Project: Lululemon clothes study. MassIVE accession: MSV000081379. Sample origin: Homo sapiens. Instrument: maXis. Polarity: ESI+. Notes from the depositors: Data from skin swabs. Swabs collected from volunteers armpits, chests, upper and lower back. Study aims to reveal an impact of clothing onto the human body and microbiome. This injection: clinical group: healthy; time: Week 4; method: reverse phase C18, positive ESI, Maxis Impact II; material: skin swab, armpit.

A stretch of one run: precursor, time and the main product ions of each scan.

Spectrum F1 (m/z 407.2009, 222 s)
(93.0648, 16) (165.1167, 14) (177.1111, 15) (222.1283, 16) (245.1398, 15) (251.1252, 19) (267.1067, 15) (339.1129, 14) (373.0907, 17) (388.1845, 21) (391.2707, 14) (405.2233, 21) (405.2462, 26) (407.2026, 100)

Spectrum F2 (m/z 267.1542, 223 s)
(94.0704, 26) (95.0813, 25) (113.1005, 20) (139.0633, 18) (144.0100, 21) (155.0791, 26) (175.0763, 22) (205.0046, 23) (215.1438, 23) (231.1217, 26) (233.1486, 25) (249.1094, 21) (249.1519, 20) (267.1548, 100)

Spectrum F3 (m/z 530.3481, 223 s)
(103.0761, 18) (133.0858, 23) (153.0916, 10) (221.0847, 11) (225.1152, 12) (265.0925, 11) (333.1957, 11) (339.1568, 12) (351.2145, 11) (406.1660, 10) (443.2290, 12) (513.3267, 23) (516.6717, 10) (530.3549, 100)

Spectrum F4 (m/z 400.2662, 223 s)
(99.0423, 25) (99.0800, 24) (170.1236, 21) (180.0758, 21) (183.1002, 21) (267.1717, 24) (269.0898, 22) (299.1658, 25) (337.1646, 21) (354.0642, 26) (374.0645, 25) (383.0965, 35) (385.2629, 21) (400.2691, 100)

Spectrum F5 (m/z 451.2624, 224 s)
(121.0396, 14) (123.0406, 16) (137.0206, 15) (216.1556, 15) (249.1408, 21) (281.1864, 14) (294.1580, 14) (391.2194, 21) (393.2236, 17) (395.2870, 15) (407.1942, 16) (431.2336, 22) (449.2678, 61) (451.2645, 100)

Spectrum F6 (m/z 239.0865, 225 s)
(117.0700, 49) (117.0915, 80) (128.0690, 37) (135.0766, 40) (140.0610, 100) (160.0361, 66) (163.0812, 51) (169.0373, 97) (203.0648, 60) (212.0764, 69) (216.1472, 97) (221.1206, 54) (223.1716, 40) (229.0709, 46)

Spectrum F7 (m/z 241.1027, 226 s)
(97.0706, 7) (101.0584, 8) (114.0644, 10) (141.0862, 9) (157.0049, 7) (163.0763, 10) (191.1420, 9) (195.1272, 10) (207.1349, 7) (209.0942, 11) (218.1018, 10) (223.0469, 6) (224.1279, 6) (241.1059, 100)

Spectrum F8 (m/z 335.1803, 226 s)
(95.0485, 10) (124.0468, 13) (127.1086, 10) (157.0848, 11) (194.0737, 10) (207.1469, 10) (213.0696, 13) (254.1549, 12) (255.0701, 9) (267.1464, 10) (280.1549, 12) (317.2174, 10) (318.1734, 9) (335.1853, 100)

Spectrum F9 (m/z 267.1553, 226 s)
(85.0369, 22) (96.0354, 23) (115.1154, 20) (132.9191, 28) (210.1177, 27) (222.0161, 19) (236.1142, 21) (247.0736, 21) (248.1868, 26) (250.0381, 20) (250.1389, 19) (251.1352, 25) (254.1708, 20) (267.1570, 100)

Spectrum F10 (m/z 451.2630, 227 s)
(99.0466, 15) (157.0898, 15) (199.1079, 15) (237.1154, 16) (240.0905, 21) (266.1188, 15) (277.1795, 15) (279.1233, 15) (307.1310, 18) (309.6805, 26) (433.2789, 20) (449.2112, 30) (449.2506, 35) (451.2680, 100)

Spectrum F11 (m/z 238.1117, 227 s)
(93.0708, 56) (111.8737, 69) (113.0542, 100) (133.0798, 62) (137.0653, 60) (147.0760, 31) (165.1606, 27) (193.0409, 67) (204.1164, 53) (207.0002, 49) (209.0683, 51) (213.1103, 82) (231.0618, 56) (238.1106, 100)

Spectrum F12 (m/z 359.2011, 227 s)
(83.0887, 3) (101.0684, 4) (162.0222, 9) (172.0698, 3) (179.0489, 8) (184.0739, 31) (185.0782, 7) (191.0702, 5) (279.1656, 4) (311.0837, 4) (314.0941, 3) (351.1853, 3) (353.2637, 4) (359.2047, 100)

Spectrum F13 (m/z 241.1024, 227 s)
(101.0624, 17) (123.0440, 12) (123.1147, 13) (124.1177, 11) (125.0803, 9) (139.0752, 12) (147.0710, 15) (149.0999, 13) (165.1375, 13) (167.0264, 11) (192.1177, 13) (210.0887, 11) (223.1360, 16) (241.1035, 100)

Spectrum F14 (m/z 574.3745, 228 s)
(85.0699, 18) (87.0429, 17) (103.0797, 22) (179.0274, 19) (183.1410, 16) (199.0945, 16) (283.1727, 20) (363.1837, 19) (365.2360, 15) (367.1147, 21) (421.0749, 17) (431.7585, 16) (571.5061, 16) (574.3817, 100)

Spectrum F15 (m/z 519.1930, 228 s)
(138.0695, 18) (161.0632, 21) (212.0880, 18) (223.1806, 19) (225.0798, 18) (228.0383, 18) (312.9622, 18) (339.1574, 18) (347.0625, 19) (349.0948, 22) (405.7214, 19) (424.2848, 18) (477.2619, 18) (519.1968, 100)

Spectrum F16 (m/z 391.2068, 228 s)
(99.0445, 32) (206.0756, 33) (211.1291, 32) (216.0985, 36) (227.1100, 36) (235.1002, 45) (247.1711, 29) (257.1479, 31) (259.0952, 28) (336.1056, 32) (380.6649, 29) (389.1938, 43) (391.2068, 46) (391.2124, 100)

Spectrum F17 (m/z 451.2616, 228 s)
(123.0414, 14) (125.1036, 12) (135.0605, 17) (178.1279, 14) (181.1199, 12) (196.0768, 13) (207.1318, 12) (267.1580, 13) (295.1465, 12) (415.2312, 12) (433.2583, 14) (449.2159, 20) (449.2480, 32) (451.2643, 100)

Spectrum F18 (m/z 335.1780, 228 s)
(99.0485, 55) (131.0749, 60) (139.0752, 48) (161.0935, 58) (163.0355, 55) (250.8416, 53) (258.1004, 76) (259.0611, 50) (284.0682, 53) (299.1010, 47) (299.1802, 45) (313.2053, 45) (333.1164, 100) (333.2348, 47)

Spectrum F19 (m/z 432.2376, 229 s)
(91.0540, 9) (99.0821, 13) (119.0898, 12) (190.1682, 10) (209.0132, 9) (209.1169, 10) (215.1791, 18) (227.1188, 12) (257.1927, 12) (275.1910, 12) (293.2164, 14) (311.2216, 17) (411.8614, 12) (432.2425, 100)

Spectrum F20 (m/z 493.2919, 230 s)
(179.0464, 17) (184.0664, 21) (209.0075, 18) (235.2028, 18) (249.2196, 19) (254.2212, 18) (277.2139, 19) (278.1547, 17) (281.1379, 20) (307.1898, 17) (313.2253, 32) (364.1784, 18) (491.2730, 75) (493.2937, 100)

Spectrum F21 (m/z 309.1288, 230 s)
(99.0821, 8) (104.1059, 8) (127.0882, 12) (132.0684, 9) (169.1201, 20) (173.1162, 9) (197.0092, 8) (209.0910, 10) (211.1657, 17) (251.1348, 10) (261.0810, 9) (275.1986, 9) (307.1899, 10) (309.1310, 100)

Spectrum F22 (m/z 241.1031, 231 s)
(134.0486, 15) (138.9930, 9) (164.1102, 12) (173.1188, 9) (178.0906, 9) (180.1134, 10) (194.1351, 11) (195.1409, 9) (197.0847, 13) (206.0554, 10) (218.0514, 12) (222.0840, 11) (223.1269, 9) (241.1042, 100)

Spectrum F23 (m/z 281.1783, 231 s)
(76.0383, 56) (85.0276, 100) (91.0605, 58) (97.1038, 58) (99.0781, 94) (123.1168, 67) (163.0405, 75) (211.1782, 62) (217.0704, 71) (221.1782, 69) (235.0946, 65) (236.0924, 63) (255.0952, 60) (259.1924, 79)

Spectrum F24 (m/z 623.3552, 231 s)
(137.0184, 9) (245.1463, 9) (323.0760, 10) (324.0755, 9) (325.1052, 11) (350.2117, 12) (363.1592, 12) (381.4538, 8) (391.6572, 11) (437.1888, 11) (515.3061, 10) (581.3218, 22) (620.4228, 9) (623.3624, 100)

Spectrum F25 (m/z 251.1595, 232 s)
(143.0701, 5) (149.0118, 5) (157.0971, 5) (163.1092, 5) (163.1422, 5) (172.1351, 5) (175.1107, 7) (190.0585, 8) (205.1189, 7) (206.1842, 5) (217.0822, 6) (227.0619, 5) (233.1490, 6) (251.1623, 100)

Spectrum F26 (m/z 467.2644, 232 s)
(121.0419, 53) (127.0748, 58) (139.0502, 41) (210.0973, 38) (239.0515, 38) (239.0872, 68) (251.1264, 45) (251.1644, 73) (269.0928, 35) (283.1089, 33) (312.6627, 34) (405.1879, 35) (451.2526, 47) (465.2464, 100)

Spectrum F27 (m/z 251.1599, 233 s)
(78.0433, 6) (89.0575, 6) (104.1102, 5) (105.0715, 7) (109.1293, 5) (151.1100, 6) (158.9926, 6) (159.0830, 6) (173.1349, 5) (230.0972, 5) (233.1461, 5) (234.1538, 6) (235.1330, 8) (251.1632, 100)

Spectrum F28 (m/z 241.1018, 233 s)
(109.0960, 15) (112.0824, 13) (151.0733, 18) (175.0267, 13) (181.0665, 15) (192.0959, 17) (195.1008, 31) (212.0680, 19) (217.0725, 15) (219.0617, 12) (221.0913, 14) (223.0887, 18) (223.1244, 13) (241.1048, 100)

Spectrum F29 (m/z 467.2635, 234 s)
(147.1268, 17) (196.1245, 17) (239.0901, 22) (251.1256, 26) (251.1601, 53) (255.1339, 18) (263.1773, 18) (283.0960, 21) (309.1634, 17) (325.1310, 18) (447.1718, 18) (449.2773, 17) (465.2517, 60) (467.2693, 100)

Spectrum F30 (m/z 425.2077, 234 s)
(127.0772, 24) (137.0957, 19) (182.0594, 20) (225.1115, 32) (251.1321, 19) (259.0895, 20) (281.0791, 21) (319.0923, 26) (349.1957, 22) (400.1136, 20) (407.0950, 20) (423.1973, 53) (423.2254, 28) (425.2129, 100)

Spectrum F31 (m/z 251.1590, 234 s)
(79.0546, 8) (85.0627, 6) (98.0620, 7) (128.1165, 7) (135.1162, 7) (143.0799, 8) (171.1152, 7) (203.0822, 9) (204.0169, 7) (210.1264, 7) (221.0854, 9) (235.1666, 8) (237.1589, 8) (251.1616, 100)

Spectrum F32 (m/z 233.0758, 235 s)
(89.0593, 15) (97.0922, 13) (113.9645, 14) (186.0932, 11) (188.0735, 12) (189.0458, 11) (203.0254, 13) (203.0793, 11) (205.0736, 11) (213.9252, 10) (217.1101, 18) (220.0886, 12) (224.0922, 12) (233.0789, 100)

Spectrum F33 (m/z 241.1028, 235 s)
(107.0938, 14) (111.0852, 12) (112.9611, 13) (173.1322, 11) (181.0660, 17) (207.1407, 21) (222.0963, 14) (223.2017, 13) (226.0461, 11) (226.0670, 22) (230.1058, 15) (231.0558, 16) (231.1254, 11) (241.1038, 100)

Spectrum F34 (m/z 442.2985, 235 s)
(87.0969, 12) (103.0765, 27) (117.0874, 9) (139.0519, 10) (147.1024, 27) (167.1038, 10) (210.0254, 9) (233.0818, 12) (270.1756, 10) (387.2092, 10) (402.1288, 11) (409.2555, 10) (438.1843, 10) (442.3014, 100)

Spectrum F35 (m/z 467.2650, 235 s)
(137.0560, 22) (141.0954, 21) (147.0857, 22) (167.0703, 21) (193.1295, 24) (239.0866, 28) (250.0949, 22) (251.1681, 21) (258.1135, 20) (285.0225, 21) (300.1596, 27) (407.1807, 22) (465.2493, 77) (467.2649, 100)

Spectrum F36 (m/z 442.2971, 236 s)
(83.0506, 12) (98.0343, 13) (103.0736, 29) (104.0796, 12) (127.1130, 13) (147.1017, 18) (169.0840, 12) (206.0870, 12) (224.0076, 12) (229.1011, 13) (251.1129, 12) (340.1998, 16) (417.1691, 12) (442.3028, 100)

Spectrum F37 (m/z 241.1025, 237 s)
(76.0349, 12) (99.0822, 10) (106.0363, 16) (125.0958, 8) (133.0659, 14) (143.0916, 9) (151.0756, 9) (164.0774, 12) (180.1376, 12) (195.0984, 9) (196.1020, 9) (225.0439, 11) (239.0854, 8) (241.1049, 100)

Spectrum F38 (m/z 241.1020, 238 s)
(85.0644, 9) (99.0445, 10) (163.0736, 11) (167.1087, 12) (173.0036, 12) (177.0372, 10) (198.1038, 13) (199.1310, 11) (212.0677, 12) (213.1043, 11) (217.0734, 11) (223.1300, 10) (231.9433, 12) (241.1050, 100)

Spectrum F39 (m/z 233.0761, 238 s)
(105.0346, 17) (111.0452, 18) (139.0705, 22) (155.1042, 13) (159.1179, 16) (162.0199, 15) (165.0914, 16) (173.0796, 14) (212.0880, 12) (217.1086, 15) (218.1192, 24) (222.1019, 22) (227.1100, 13) (233.0776, 100)

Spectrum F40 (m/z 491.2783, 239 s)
(130.0872, 3) (160.0992, 3) (173.1320, 3) (189.1290, 3) (216.0916, 3) (225.0917, 3) (227.1215, 4) (257.1336, 4) (301.1658, 4) (345.1877, 4) (407.2240, 3) (476.2661, 4) (489.2502, 3) (491.2838, 100)

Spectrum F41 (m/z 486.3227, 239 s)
(103.0746, 58) (104.1019, 8) (123.1169, 8) (146.8706, 8) (147.1010, 21) (191.1225, 8) (245.2680, 8) (311.2066, 9) (321.0248, 7) (385.2503, 8) (391.1885, 8) (425.1302, 8) (429.2695, 11) (486.3251, 100)

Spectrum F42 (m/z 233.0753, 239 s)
(134.0325, 27) (137.0139, 26) (160.9570, 21) (160.9874, 12) (173.0692, 29) (188.9866, 19) (199.0298, 24) (204.0906, 35) (217.1074, 27) (223.0973, 20) (233.0784, 100)

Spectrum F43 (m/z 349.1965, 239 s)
(133.0774, 15) (144.0031, 17) (149.1018, 20) (186.1120, 16) (189.0797, 14) (227.1190, 15) (235.9090, 17) (247.1366, 19) (253.1911, 28) (293.2166, 15) (297.1890, 19) (331.1731, 15) (347.1769, 14) (349.1961, 100)

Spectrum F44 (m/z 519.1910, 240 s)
(123.0474, 5) (145.1050, 3) (147.1096, 4) (249.0029, 4) (261.1101, 4) (267.1559, 8) (281.1689, 4) (321.1783, 4) (350.2045, 4) (358.2176, 4) (384.1308, 4) (477.3227, 4) (517.2859, 3) (519.1945, 100)

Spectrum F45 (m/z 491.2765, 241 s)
(191.1418, 27) (203.1415, 24) (207.1060, 22) (251.1646, 30) (253.1387, 33) (261.1113, 100) (271.2089, 22) (294.0799, 23) (307.1272, 22) (327.1481, 25) (475.2687, 24) (477.3227, 38) (489.2379, 64) (491.2816, 72)

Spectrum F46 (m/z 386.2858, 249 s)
(97.0977, 42) (141.0925, 25) (144.0983, 39) (161.1386, 25) (189.0901, 25) (192.0730, 25) (211.1170, 27) (216.1145, 24) (231.1033, 24) (244.0806, 26) (251.0901, 29) (253.1898, 30) (309.1400, 25) (386.2895, 100)

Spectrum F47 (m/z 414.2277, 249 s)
(130.0505, 26) (142.9372, 35) (179.0999, 28) (181.0631, 24) (191.0615, 25) (247.2018, 24) (253.1233, 25) (266.1049, 24) (275.2026, 57) (293.2113, 41) (313.1058, 27) (372.2253, 25) (379.2509, 27) (414.2318, 100)

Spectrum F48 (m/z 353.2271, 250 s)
(97.0291, 14) (119.0854, 10) (151.0740, 9) (214.0847, 12) (235.0986, 9) (251.0271, 12) (259.0509, 10) (308.1570, 13) (309.1367, 10) (320.0294, 10) (330.1656, 11) (334.1144, 12) (351.2127, 40) (353.2296, 100)

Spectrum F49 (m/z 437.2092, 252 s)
(99.0414, 13) (100.0757, 17) (102.0557, 13) (210.0972, 13) (215.1090, 13) (221.0820, 13) (231.0282, 15) (293.1619, 15) (301.0810, 13) (377.2338, 18) (378.1008, 14) (393.2037, 18) (415.1254, 13) (435.2749, 100)

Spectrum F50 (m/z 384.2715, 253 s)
(85.0281, 6) (101.0561, 6) (103.0761, 6) (135.1227, 8) (159.1151, 6) (184.0741, 8) (205.1538, 7) (208.0754, 9) (223.1671, 21) (224.1735, 7) (252.1548, 6) (365.2275, 9) (367.1520, 9) (384.2734, 100)

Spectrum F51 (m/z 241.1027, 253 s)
(109.0623, 12) (119.0866, 15) (123.1188, 13) (171.1147, 22) (178.0797, 19) (185.9378, 19) (192.9628, 14) (193.0957, 16) (209.1137, 13) (222.1608, 14) (230.0934, 12) (231.0489, 15) (239.0849, 16) (241.1030, 100)

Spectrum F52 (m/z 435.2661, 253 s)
(83.0831, 17) (119.0496, 16) (123.1144, 14) (250.1444, 15) (263.1666, 15) (285.1190, 14) (377.1906, 14) (415.1490, 19) (417.1587, 16) (417.2651, 20) (418.2589, 14) (433.1998, 15) (433.2517, 37) (435.2699, 100)

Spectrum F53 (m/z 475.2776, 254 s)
(107.0852, 33) (109.1019, 33) (139.0514, 32) (179.0486, 100) (179.1398, 41) (247.1142, 30) (363.1723, 31) (369.1792, 33) (442.2692, 31) (443.1387, 36) (458.2916, 35) (473.2141, 81) (473.2689, 40) (475.2727, 55)

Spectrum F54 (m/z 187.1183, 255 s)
(99.0436, 16) (109.0998, 17) (111.1205, 12) (148.0989, 7) (166.0700, 21) (168.1010, 13) (169.1224, 19) (184.2066, 14) (187.1185, 100)

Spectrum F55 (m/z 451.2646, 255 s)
(163.0783, 24) (167.0693, 22) (209.0763, 23) (217.1099, 20) (223.1266, 20) (235.1017, 20) (239.0849, 20) (247.1308, 20) (333.1635, 38) (408.2596, 25) (420.9922, 22) (431.7038, 24) (449.2484, 54) (451.2670, 100)

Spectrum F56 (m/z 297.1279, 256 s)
(123.0397, 12) (133.1005, 8) (152.0736, 9) (184.0397, 8) (207.1378, 8) (247.0587, 9) (248.0990, 9) (251.1668, 8) (254.1169, 9) (275.1443, 12) (276.1461, 8) (279.1492, 9) (282.1317, 9) (297.1304, 100)

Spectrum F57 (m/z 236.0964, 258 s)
(113.0619, 100) (120.0668, 31) (125.0981, 34) (153.0205, 50) (163.1525, 55) (165.0863, 45) (171.1021, 60) (177.0876, 53) (209.0569, 47) (210.0570, 40) (219.1377, 47) (220.0441, 48) (220.1357, 45) (227.0589, 40)

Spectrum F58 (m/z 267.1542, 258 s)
(83.0470, 61) (97.1020, 79) (111.0830, 74) (121.0990, 76) (146.9745, 74) (154.0544, 74) (193.1266, 61) (205.0820, 68) (231.1736, 63) (235.0748, 90) (239.0978, 100) (249.1473, 63) (261.1006, 82) (265.1060, 84)

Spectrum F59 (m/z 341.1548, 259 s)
(123.0438, 10) (141.0950, 7) (163.0742, 10) (165.0937, 9) (193.1207, 7) (199.1279, 8) (219.1525, 7) (225.1481, 8) (259.0928, 7) (293.2127, 7) (310.2022, 9) (315.0473, 9) (325.2342, 9) (341.1560, 100)

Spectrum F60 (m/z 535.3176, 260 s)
(166.0624, 18) (167.0442, 20) (233.0939, 21) (267.1638, 31) (295.1426, 27) (299.1384, 22) (307.1826, 19) (398.1367, 21) (434.2484, 19) (475.2663, 20) (515.2557, 44) (533.2316, 26) (533.3066, 64) (535.3171, 100)
